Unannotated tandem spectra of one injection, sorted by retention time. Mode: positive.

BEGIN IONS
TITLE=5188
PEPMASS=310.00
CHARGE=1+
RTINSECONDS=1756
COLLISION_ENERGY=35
182.86 32
251.85 28
268.77 13
281.77 16
289.88 4
291.07 43
291.68 100
292.92 34
294.29 6
END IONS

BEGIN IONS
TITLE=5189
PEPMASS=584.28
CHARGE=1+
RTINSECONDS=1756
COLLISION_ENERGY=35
419.87 100
420.91 58
437.85 33
438.94 21
END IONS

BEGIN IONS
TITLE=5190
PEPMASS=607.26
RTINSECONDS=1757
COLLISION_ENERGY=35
606.87 100
END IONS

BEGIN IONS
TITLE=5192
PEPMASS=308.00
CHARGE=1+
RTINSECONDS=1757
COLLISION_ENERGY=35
279.73 29
280.70 100
281.77 11
295.92 14
END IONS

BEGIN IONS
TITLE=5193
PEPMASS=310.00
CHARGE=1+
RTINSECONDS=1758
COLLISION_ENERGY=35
123.95 4
182.96 3
197.84 21
231.83 14
250.74 7
282.24 33
282.99 3
291.93 100
292.76 62
END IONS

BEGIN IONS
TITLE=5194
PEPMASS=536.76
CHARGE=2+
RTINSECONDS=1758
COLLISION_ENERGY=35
536.57 100
539.09 1
1034.18 3
1035.17 2
1036.26 2
END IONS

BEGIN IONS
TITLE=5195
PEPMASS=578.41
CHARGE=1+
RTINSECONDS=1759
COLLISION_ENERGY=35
578.02 100
END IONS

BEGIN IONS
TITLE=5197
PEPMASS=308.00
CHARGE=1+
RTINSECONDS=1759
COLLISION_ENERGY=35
191.97 2
266.73 39
280.17 10
289.76 100
290.77 98
END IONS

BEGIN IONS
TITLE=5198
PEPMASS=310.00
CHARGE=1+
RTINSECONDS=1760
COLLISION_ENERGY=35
251.72 18
273.73 6
278.72 5
291.88 100
292.72 63
END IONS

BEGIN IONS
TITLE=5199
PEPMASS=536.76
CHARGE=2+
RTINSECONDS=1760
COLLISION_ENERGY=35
536.60 100
1017.15 1
1034.14 3
1035.06 2
1036.14 2
END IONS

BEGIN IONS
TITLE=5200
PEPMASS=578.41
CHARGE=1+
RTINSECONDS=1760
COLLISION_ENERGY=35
578.02 100
END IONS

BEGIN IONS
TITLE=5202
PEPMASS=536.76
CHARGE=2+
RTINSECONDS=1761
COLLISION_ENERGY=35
536.99 100
1016.12 2
1017.18 1
1034.08 10
1035.21 7
1036.23 6
END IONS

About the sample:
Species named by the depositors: Solanum lycopersicum
Acquired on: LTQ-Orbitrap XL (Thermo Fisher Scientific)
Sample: cultivar: Micro-Tom; tissue: fruit; dev stage: stage 1 fruit; organism: Solanum lycopersicum; ecotype: Micro-Tom
Data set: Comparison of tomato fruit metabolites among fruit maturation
